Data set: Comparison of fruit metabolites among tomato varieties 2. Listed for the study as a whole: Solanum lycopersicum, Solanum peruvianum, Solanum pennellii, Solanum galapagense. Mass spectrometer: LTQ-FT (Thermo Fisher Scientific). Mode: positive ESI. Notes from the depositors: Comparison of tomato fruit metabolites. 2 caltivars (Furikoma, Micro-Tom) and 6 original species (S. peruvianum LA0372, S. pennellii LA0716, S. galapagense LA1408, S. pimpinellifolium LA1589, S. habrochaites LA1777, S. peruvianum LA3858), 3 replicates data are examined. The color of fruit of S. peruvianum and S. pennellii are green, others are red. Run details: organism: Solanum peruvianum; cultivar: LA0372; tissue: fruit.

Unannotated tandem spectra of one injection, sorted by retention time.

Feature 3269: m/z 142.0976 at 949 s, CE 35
(57.943 3)
(60.073 7)
(79.911 2)
(82.984 2)
(97.961 100)
(124.091 40)
(139.943 1)

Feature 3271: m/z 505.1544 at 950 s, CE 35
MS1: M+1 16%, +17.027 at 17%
(177.056 2)
(194.183 3)
(248.242 2)
(299.879 2)
(317.384 2)
(333.293 2)
(339.311 1)
(343.124 2)
(345.156 1)
(347.358 4)
(356.010 3)
(361.284 3)
(377.352 1)
(399.165 1)
(405.262 13)
(406.233 7)
(407.242 100)
(409.314 1)
(421.260 2)
(422.860 3)
(423.672 3)
(431.158 3)
(440.753 2)
(448.240 2)
(449.002 6)
(449.746 2)
(456.381 4)
(458.843 5)
(468.944 4)
(478.124 5)
(483.408 4)
(487.035 16)
(488.139 6)
(490.273 1)
(495.573 4)
(496.431 2)

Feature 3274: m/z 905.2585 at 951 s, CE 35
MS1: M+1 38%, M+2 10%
(303.241 42)
(306.306 3)
(309.042 2)
(327.113 3)
(341.269 3)
(345.145 26)
(350.426 2)
(365.118 2)
(369.204 3)
(387.169 3)
(399.091 8)
(435.051 100)
(446.895 3)
(449.139 5)
(455.182 2)
(459.202 4)
(461.245 4)
(465.044 74)
(489.102 2)
(514.771 3)
(525.451 4)
(573.852 2)
(579.192 5)
(581.075 15)
(593.166 4)
(596.900 39)
(610.883 41)
(626.552 8)
(627.171 21)
(742.974 10)
(758.793 18)
(772.875 40)
(846.335 3)
(873.215 2)
(886.758 2)
(888.858 6)

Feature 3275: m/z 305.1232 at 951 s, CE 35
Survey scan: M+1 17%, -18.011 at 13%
(97.066 13)
(109.075 7)
(125.076 34)
(127.144 26)
(143.046 100)
(145.071 16)
(161.030 33)
(165.138 1)
(201.096 3)
(238.953 1)
(245.185 1)
(250.963 4)
(259.222 1)
(263.144 2)
(269.137 6)
(277.153 2)
(287.099 42)
(296.292 2)

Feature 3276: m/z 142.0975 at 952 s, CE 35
(60.085 13)
(72.062 1)
(96.077 8)
(97.106 8)
(98.068 100)
(100.076 13)
(101.001 3)
(111.945 7)
(114.124 20)
(125.098 20)
(130.944 2)
(135.831 4)
(138.821 2)

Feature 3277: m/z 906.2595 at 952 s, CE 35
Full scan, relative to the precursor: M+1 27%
(300.024 7)
(303.221 29)
(304.093 15)
(315.140 30)
(345.235 55)
(345.960 9)
(352.962 6)
(412.008 30)
(413.946 14)
(417.015 34)
(418.212 10)
(435.249 40)
(436.099 100)
(453.287 20)
(464.964 24)
(466.042 37)
(507.104 8)
(581.545 33)
(596.769 6)
(598.025 31)
(600.606 15)
(611.160 8)
(612.195 16)
(622.513 15)
(628.208 9)
(651.952 13)
(700.451 29)
(706.797 9)
(724.864 6)
(743.764 34)
(756.454 9)
(759.491 49)
(760.216 6)
(774.072 27)
(786.300 23)
(808.309 10)

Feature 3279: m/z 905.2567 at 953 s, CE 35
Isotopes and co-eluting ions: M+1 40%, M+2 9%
(303.138 100)
(315.360 4)
(327.347 5)
(345.242 33)
(353.267 3)
(369.116 4)
(387.175 7)
(399.080 33)
(435.075 100)
(449.192 12)
(464.174 11)
(465.112 99)
(477.172 21)
(489.204 12)
(515.339 4)
(563.173 3)
(574.866 10)
(579.151 22)
(580.936 5)
(596.914 36)
(605.515 3)
(610.979 50)
(626.685 48)
(627.359 10)
(635.112 3)
(639.211 3)
(669.255 7)
(684.814 2)
(742.864 57)
(755.066 3)
(758.993 31)
(770.771 3)
(772.964 78)
(773.858 3)
(842.234 5)
(887.241 7)

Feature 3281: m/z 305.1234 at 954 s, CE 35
(97.078 10)
(114.921 1)
(125.090 30)
(127.070 18)
(141.096 2)
(143.100 100)
(145.092 16)
(153.042 2)
(161.092 34)
(165.020 1)
(169.197 1)
(183.193 1)
(185.083 1)
(189.220 1)
(201.062 6)
(223.077 4)
(224.110 1)
(233.038 2)
(241.121 7)
(245.143 9)
(251.000 6)
(258.211 1)
(259.168 5)
(263.076 3)
(269.172 11)
(277.093 8)
(287.100 57)
(295.794 5)

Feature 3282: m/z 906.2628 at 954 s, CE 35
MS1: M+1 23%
(299.850 29)
(303.190 64)
(345.130 6)
(345.978 31)
(367.078 4)
(387.222 23)
(390.133 13)
(417.431 4)
(435.079 39)
(436.093 43)
(437.102 4)
(449.489 5)
(450.196 30)
(465.150 23)
(465.984 100)
(482.909 4)
(507.224 24)
(546.163 12)
(549.740 4)
(550.434 17)
(551.983 5)
(592.109 18)
(596.995 44)
(598.290 23)
(612.123 69)
(624.011 17)
(627.049 21)
(654.006 13)
(720.595 17)
(740.748 12)
(742.247 7)
(743.130 31)
(759.326 22)
(773.951 57)
(870.326 12)

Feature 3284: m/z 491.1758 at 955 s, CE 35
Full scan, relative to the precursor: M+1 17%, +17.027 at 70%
(155.182 9)
(215.143 11)
(239.115 12)
(255.299 10)
(272.281 13)
(278.992 14)
(285.197 11)
(311.251 26)
(326.291 9)
(329.103 55)
(344.309 9)
(353.206 12)
(354.357 16)
(356.253 23)
(362.235 45)
(366.718 19)
(375.045 14)
(383.235 15)
(388.160 48)
(393.656 9)
(399.222 9)
(416.159 10)
(426.759 13)
(429.402 23)
(430.899 11)
(439.323 7)
(445.038 45)
(447.460 28)
(449.027 11)
(451.061 12)
(455.176 11)
(459.314 34)
(468.293 10)
(473.027 100)
(477.975 44)
(482.554 71)

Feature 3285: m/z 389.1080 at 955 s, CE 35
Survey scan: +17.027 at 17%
(120.084 1)
(121.089 16)
(195.113 26)
(199.850 2)
(213.024 69)
(215.104 1)
(227.155 4)
(234.956 1)
(255.129 2)
(279.193 5)
(286.347 2)
(297.041 17)
(297.859 1)
(306.304 1)
(323.365 2)
(327.048 1)
(328.206 1)
(333.223 1)
(339.256 2)
(342.886 2)
(346.129 3)
(353.076 10)
(365.072 3)
(368.016 1)
(371.201 100)
(379.933 8)

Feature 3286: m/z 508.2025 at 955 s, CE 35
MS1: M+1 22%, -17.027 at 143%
(167.198 100)
(271.097 2)
(325.131 4)
(328.757 16)
(346.256 2)
(420.071 1)
(454.472 2)
(470.232 3)
(488.825 1)
(489.677 2)
(490.465 10)

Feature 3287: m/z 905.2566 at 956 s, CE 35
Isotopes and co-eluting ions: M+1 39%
(303.181 73)
(327.236 15)
(345.298 15)
(399.260 14)
(435.082 55)
(449.271 4)
(464.868 100)
(579.297 16)
(594.410 8)
(597.018 28)
(611.046 66)
(626.669 28)
(733.444 10)
(743.319 30)
(754.622 7)
(758.441 15)
(761.336 8)
(767.493 11)
(773.181 21)
(887.573 3)

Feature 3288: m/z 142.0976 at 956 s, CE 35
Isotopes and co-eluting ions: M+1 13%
(80.954 3)
(83.101 5)
(86.067 1)
(96.072 8)
(97.090 8)
(97.927 100)
(100.853 2)
(111.875 8)
(124.100 51)
(125.155 39)
(132.959 5)

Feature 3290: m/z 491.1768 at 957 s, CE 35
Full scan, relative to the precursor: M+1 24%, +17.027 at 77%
(165.900 18)
(166.992 21)
(170.165 14)
(181.963 21)
(185.139 15)
(254.968 26)
(267.082 10)
(271.240 15)
(272.138 17)
(311.227 10)
(322.279 21)
(329.169 49)
(357.277 17)
(359.280 16)
(359.969 10)
(370.134 17)
(372.427 32)
(374.231 11)
(376.156 21)
(383.043 15)
(393.341 11)
(395.407 16)
(399.138 22)
(410.156 18)
(414.946 14)
(421.136 12)
(437.262 36)
(438.062 10)
(448.545 14)
(455.465 25)
(457.393 10)
(458.034 28)
(460.304 15)
(467.862 24)
(473.070 100)
(474.026 36)

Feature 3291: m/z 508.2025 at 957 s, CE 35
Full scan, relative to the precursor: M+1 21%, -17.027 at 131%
(167.102 100)
(324.912 7)
(327.897 3)
(328.849 15)
(489.690 2)
(490.535 8)

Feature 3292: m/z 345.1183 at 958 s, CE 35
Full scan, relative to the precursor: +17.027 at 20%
(158.987 4)
(165.143 4)
(169.071 12)
(175.003 8)
(183.151 34)
(224.008 5)
(229.247 3)
(239.040 7)
(243.188 8)
(244.188 3)
(252.257 4)
(254.222 8)
(264.063 5)
(265.157 22)
(265.777 23)
(272.200 5)
(276.046 4)
(277.089 16)
(278.175 3)
(282.060 10)
(285.047 29)
(289.052 4)
(294.301 4)
(299.124 18)
(299.884 6)
(301.290 5)
(309.286 15)
(309.931 14)
(316.915 9)
(323.102 9)
(323.795 5)
(326.957 100)
(328.065 20)
(329.255 4)
(336.078 63)
(336.777 52)

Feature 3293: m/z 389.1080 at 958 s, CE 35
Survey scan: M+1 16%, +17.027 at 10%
(121.142 21)
(173.055 2)
(187.174 1)
(195.135 21)
(200.954 3)
(213.020 78)
(224.968 1)
(227.051 6)
(250.143 1)
(258.141 1)
(265.319 2)
(266.174 1)
(267.233 2)
(270.172 1)
(279.188 2)
(287.183 3)
(289.056 2)
(297.092 12)
(298.888 3)
(300.192 2)
(305.992 1)
(307.310 2)
(322.072 2)
(327.903 1)
(329.030 2)
(339.071 1)
(340.815 1)
(343.043 3)
(344.093 1)
(353.149 6)
(355.151 2)
(365.826 3)
(367.860 1)
(371.113 100)
(380.187 1)

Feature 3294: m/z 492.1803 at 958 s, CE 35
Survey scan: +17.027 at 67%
(153.058 2)
(167.030 3)
(191.149 31)
(195.186 2)
(209.178 100)
(269.015 2)
(296.336 2)
(312.317 6)
(314.733 2)
(321.266 1)
(328.285 2)
(330.129 57)
(335.181 3)
(343.426 3)
(361.262 1)
(370.966 3)
(377.147 1)
(400.121 1)
(404.265 6)
(409.292 5)
(411.864 3)
(417.038 2)
(418.269 1)
(428.351 3)
(430.993 5)
(446.395 5)
(447.251 3)
(448.059 4)
(464.012 2)
(468.681 3)
(474.352 17)
(475.123 3)
(483.004 5)

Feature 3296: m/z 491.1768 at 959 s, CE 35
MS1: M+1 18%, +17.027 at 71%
(144.878 9)
(167.071 29)
(168.205 10)
(182.134 10)
(308.787 30)
(311.368 20)
(315.218 13)
(329.127 23)
(330.132 17)
(339.680 18)
(343.214 10)
(352.933 24)
(357.266 9)
(362.201 16)
(363.220 12)
(365.087 13)
(370.056 9)
(376.120 10)
(393.360 20)
(402.207 15)
(407.740 15)
(410.219 10)
(410.906 17)
(413.055 22)
(416.821 18)
(418.328 12)
(433.891 13)
(437.305 10)
(444.236 43)
(447.211 14)
(455.184 37)
(473.171 100)
(473.775 23)
(479.203 45)
(482.201 49)
(482.919 49)

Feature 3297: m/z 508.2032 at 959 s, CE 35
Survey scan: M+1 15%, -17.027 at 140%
(167.084 100)
(324.947 6)
(327.183 1)
(328.036 3)
(328.779 20)
(490.017 7)

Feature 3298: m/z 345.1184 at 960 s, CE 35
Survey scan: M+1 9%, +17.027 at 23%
(123.043 8)
(169.014 15)
(175.077 11)
(183.133 49)
(211.059 12)
(224.007 5)
(233.019 6)
(253.279 12)
(254.276 6)
(255.275 5)
(257.757 24)
(266.210 6)
(269.817 13)
(271.321 5)
(274.293 5)
(276.110 9)
(277.125 17)
(281.232 8)
(282.339 7)
(291.190 13)
(299.327 14)
(301.174 5)
(302.149 6)
(305.254 6)
(309.231 8)
(309.852 21)
(312.730 15)
(317.095 7)
(320.853 10)
(322.319 5)
(324.021 6)
(324.811 9)
(327.097 100)
(332.819 11)
(335.996 65)
(336.777 10)

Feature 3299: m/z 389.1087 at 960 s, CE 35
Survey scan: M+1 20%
(121.157 9)
(189.187 4)
(195.091 28)
(201.107 1)
(207.087 2)
(213.069 51)
(225.058 6)
(250.177 3)
(255.054 3)
(268.157 1)
(270.084 3)
(279.153 1)
(287.278 2)
(297.176 8)
(299.072 4)
(310.203 1)
(313.344 1)
(314.738 1)
(323.190 5)
(328.156 1)
(329.114 4)
(332.227 2)
(338.840 2)
(343.283 4)
(353.156 6)
(355.047 3)
(360.213 2)
(371.136 100)
(380.067 4)

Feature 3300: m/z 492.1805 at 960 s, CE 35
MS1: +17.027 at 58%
(147.162 3)
(163.194 1)
(173.111 6)
(191.172 38)
(209.099 100)
(215.194 2)
(219.083 1)
(260.080 4)
(265.731 1)
(311.672 1)
(313.148 2)
(328.176 1)
(330.232 60)
(345.371 1)
(369.348 3)
(370.203 2)
(370.987 2)
(404.444 3)
(431.225 5)
(432.234 1)
(436.166 1)
(456.376 4)
(464.295 1)
(473.989 5)
(474.668 1)
(482.879 1)

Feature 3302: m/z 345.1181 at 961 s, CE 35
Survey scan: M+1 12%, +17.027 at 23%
(110.134 4)
(113.140 6)
(167.130 11)
(169.197 27)
(183.126 100)
(184.063 3)
(185.118 25)
(186.985 10)
(202.152 3)
(211.077 34)
(213.197 3)
(222.154 3)
(223.923 10)
(242.001 3)
(243.037 3)
(253.169 14)
(255.044 14)
(266.036 4)
(270.245 5)
(271.094 4)
(277.004 7)
(282.187 5)
(285.188 14)
(288.865 9)
(299.224 13)
(300.713 7)
(303.151 3)
(305.249 4)
(307.072 4)
(309.332 4)
(315.260 4)
(318.032 5)
(327.010 79)
(327.849 3)
(336.127 28)
(336.996 5)

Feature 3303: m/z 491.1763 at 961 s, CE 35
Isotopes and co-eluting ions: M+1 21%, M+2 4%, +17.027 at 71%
(178.208 5)
(199.059 7)
(217.066 11)
(257.065 6)
(265.961 5)
(277.064 27)
(288.039 12)
(289.211 5)
(290.361 9)
(303.363 6)
(314.146 5)
(326.315 26)
(329.289 42)
(335.271 10)
(345.034 11)
(357.337 9)
(359.196 47)
(362.830 15)
(364.358 11)
(378.406 11)
(395.912 19)
(398.951 26)
(400.990 62)
(403.414 11)
(409.470 10)
(420.259 29)
(426.948 24)
(429.233 8)
(444.963 12)
(446.853 19)
(455.337 38)
(458.989 13)
(462.759 47)
(469.274 32)
(473.198 100)
(479.348 9)

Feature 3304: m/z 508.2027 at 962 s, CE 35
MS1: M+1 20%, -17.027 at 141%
(167.149 100)
(254.056 2)
(315.694 1)
(324.965 7)
(327.060 4)
(328.344 13)
(329.070 7)
(336.411 1)
(346.189 1)
(394.892 1)
(454.269 1)
(472.167 1)
(490.094 10)
(490.826 4)
(498.973 3)

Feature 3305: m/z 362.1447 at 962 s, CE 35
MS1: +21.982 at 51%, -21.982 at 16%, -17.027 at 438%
(156.142 18)
(165.192 2)
(171.137 2)
(182.974 7)
(184.011 1)
(185.086 1)
(194.893 1)
(212.871 1)
(231.088 16)
(237.826 2)
(240.924 1)
(263.222 2)
(266.841 2)
(268.145 2)
(269.101 3)
(272.138 9)
(282.283 3)
(287.256 1)
(300.349 2)
(302.168 4)
(305.306 1)
(307.130 2)
(308.314 14)
(309.098 2)
(316.367 5)
(317.919 2)
(319.143 1)
(326.281 31)
(327.024 3)
(330.223 1)
(331.155 2)
(344.193 100)
(345.014 3)
(352.280 2)

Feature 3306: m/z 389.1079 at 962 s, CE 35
(142.973 2)
(143.978 3)
(173.124 6)
(189.213 5)
(191.219 3)
(195.057 17)
(201.167 3)
(213.088 40)
(227.238 5)
(265.132 8)
(266.175 3)
(268.098 3)
(269.333 6)
(269.972 17)
(272.105 3)
(297.271 5)
(299.170 16)
(300.136 4)
(301.310 2)
(305.075 12)
(311.098 3)
(321.927 3)
(329.124 9)
(337.916 3)
(342.972 9)
(344.183 5)
(345.289 8)
(353.196 9)
(355.816 3)
(360.307 4)
(363.192 3)
(371.009 100)
(371.788 7)
(372.895 2)
(380.012 8)
(381.010 8)

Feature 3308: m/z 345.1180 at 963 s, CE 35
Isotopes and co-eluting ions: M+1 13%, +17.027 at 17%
(113.072 3)
(124.965 1)
(133.005 1)
(145.910 1)
(158.128 2)
(163.177 1)
(169.161 16)
(183.035 100)
(185.054 13)
(187.191 5)
(192.113 1)
(211.056 20)
(215.127 3)
(220.910 1)
(233.063 3)
(234.124 2)
(250.999 2)
(253.013 9)
(255.270 6)
(263.201 1)
(276.868 10)
(285.247 3)
(289.025 1)
(290.281 2)
(291.142 1)
(298.200 2)
(299.136 6)
(303.130 1)
(304.791 7)
(309.130 4)
(317.012 2)
(317.990 4)
(327.113 45)
(328.243 7)
(333.920 3)
(336.012 17)

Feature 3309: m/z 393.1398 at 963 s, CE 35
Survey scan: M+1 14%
(125.086 12)
(141.115 4)
(143.145 20)
(159.030 2)
(161.083 2)
(169.111 7)
(179.141 1)
(187.107 7)
(195.238 2)
(197.056 7)
(199.058 21)
(213.182 1)
(215.102 22)
(217.075 100)
(223.209 3)
(233.058 5)
(235.021 2)
(241.095 26)
(245.135 2)
(257.149 1)
(259.101 29)
(276.929 1)
(283.180 3)
(293.187 2)
(295.210 3)
(301.068 4)
(311.179 14)
(313.187 2)
(315.013 10)
(321.102 10)
(329.122 24)
(339.078 42)
(347.067 9)
(357.197 52)
(375.127 25)

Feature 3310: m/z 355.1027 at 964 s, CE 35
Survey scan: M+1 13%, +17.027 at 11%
(145.121 4)
(163.094 100)
(265.154 2)
(309.933 2)

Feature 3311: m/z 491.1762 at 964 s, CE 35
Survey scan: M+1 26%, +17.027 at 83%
(183.151 16)
(213.188 8)
(222.182 12)
(246.835 17)
(249.185 8)
(284.083 7)
(302.200 20)
(303.308 12)
(315.249 26)
(327.337 9)
(329.218 100)
(330.268 12)
(339.267 8)
(340.687 8)
(345.022 20)
(347.317 9)
(359.234 7)
(360.370 30)
(362.355 15)
(363.209 14)
(378.076 8)
(386.229 18)
(393.349 12)
(398.777 14)
(413.478 22)
(416.118 24)
(420.250 10)
(435.114 14)
(446.250 8)
(447.401 7)
(448.018 19)
(455.485 15)
(463.774 16)
(473.298 82)
(474.233 29)
(481.864 66)

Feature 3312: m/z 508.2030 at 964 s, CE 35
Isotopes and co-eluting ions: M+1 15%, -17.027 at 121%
(152.996 2)
(162.138 1)
(162.906 1)
(167.156 100)
(255.314 2)
(264.215 1)
(272.047 1)
(310.113 2)
(311.262 2)
(325.096 5)
(327.070 2)
(329.145 14)
(332.043 2)
(346.225 10)
(357.295 1)
(361.424 2)
(376.197 1)
(379.133 3)
(388.426 1)
(396.158 2)
(406.817 1)
(420.926 3)
(442.311 1)
(443.447 2)
(457.971 1)
(462.320 1)
(464.738 2)
(467.026 2)
(476.247 4)
(478.869 3)
(485.732 2)
(490.176 19)
(491.083 4)

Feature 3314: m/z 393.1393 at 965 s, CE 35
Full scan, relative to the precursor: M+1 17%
(125.163 12)
(141.031 4)
(143.138 20)
(159.160 2)
(161.191 2)
(169.019 6)
(171.097 1)
(187.194 3)
(195.136 2)
(197.121 6)
(199.205 23)
(213.209 1)
(215.087 18)
(217.102 100)
(222.963 3)
(231.078 1)
(233.003 3)
(241.113 21)
(245.231 2)
(259.127 29)
(269.140 1)
(277.117 1)
(283.229 4)
(293.208 4)
(295.117 4)
(301.211 3)
(311.172 13)
(313.267 2)
(315.197 12)
(321.147 7)
(329.138 25)
(339.104 40)
(347.031 11)
(357.104 48)
(375.147 21)
(383.803 1)

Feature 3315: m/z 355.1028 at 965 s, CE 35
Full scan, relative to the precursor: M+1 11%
(145.135 3)
(163.051 100)
(265.156 1)
(310.097 2)

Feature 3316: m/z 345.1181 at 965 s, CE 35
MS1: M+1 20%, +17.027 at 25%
(113.061 1)
(169.137 17)
(183.137 100)
(184.957 19)
(187.185 3)
(193.188 2)
(211.048 11)
(223.940 3)
(243.278 1)
(253.067 3)
(254.872 3)
(256.293 2)
(264.885 2)
(276.965 3)
(278.122 1)
(279.043 1)
(281.096 2)
(283.116 2)
(285.181 7)
(297.267 1)
(298.278 1)
(299.054 2)
(299.978 2)
(300.873 3)
(309.344 8)
(317.167 1)
(324.796 1)
(327.131 26)
(328.231 4)
(331.238 2)
(335.998 7)
(336.939 2)

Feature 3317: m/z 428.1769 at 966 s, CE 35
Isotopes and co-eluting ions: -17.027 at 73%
(217.193 11)
(230.250 2)
(235.063 9)
(248.165 1)
(266.038 2)
(340.015 1)
(375.244 2)
(383.974 2)
(393.111 100)
(396.793 1)
(410.179 4)
(419.395 1)

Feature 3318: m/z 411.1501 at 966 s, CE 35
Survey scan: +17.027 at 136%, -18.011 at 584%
(168.103 15)
(172.030 8)
(188.221 6)
(205.069 8)
(236.079 14)
(239.008 14)
(249.000 11)
(253.261 12)
(259.156 27)
(264.231 8)
(283.091 14)
(288.179 10)
(290.072 18)
(303.138 17)
(310.757 44)
(322.752 10)
(325.856 25)
(332.102 27)
(334.839 6)
(339.222 7)
(342.236 14)
(342.991 35)
(348.162 6)
(351.260 9)
(365.018 12)
(373.432 27)
(374.153 18)
(375.230 38)
(379.888 10)
(386.928 15)
(389.046 14)
(392.088 10)
(393.254 100)
(396.402 10)
(400.080 100)
(402.018 38)

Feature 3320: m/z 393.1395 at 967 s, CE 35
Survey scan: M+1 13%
(125.050 14)
(141.144 4)
(143.147 17)
(159.069 1)
(161.069 2)
(169.128 6)
(171.081 2)
(187.111 5)
(197.094 6)
(199.140 19)
(215.062 19)
(217.152 100)
(223.254 2)
(233.130 5)
(235.147 1)
(241.123 21)
(244.203 3)
(245.202 1)
(247.128 1)
(250.828 2)
(259.064 27)
(283.166 4)
(293.215 2)
(295.197 4)
(297.002 1)
(301.071 2)
(311.220 14)
(313.304 2)
(315.214 9)
(321.003 8)
(329.078 22)
(339.079 39)
(347.046 12)
(357.079 48)
(375.064 28)
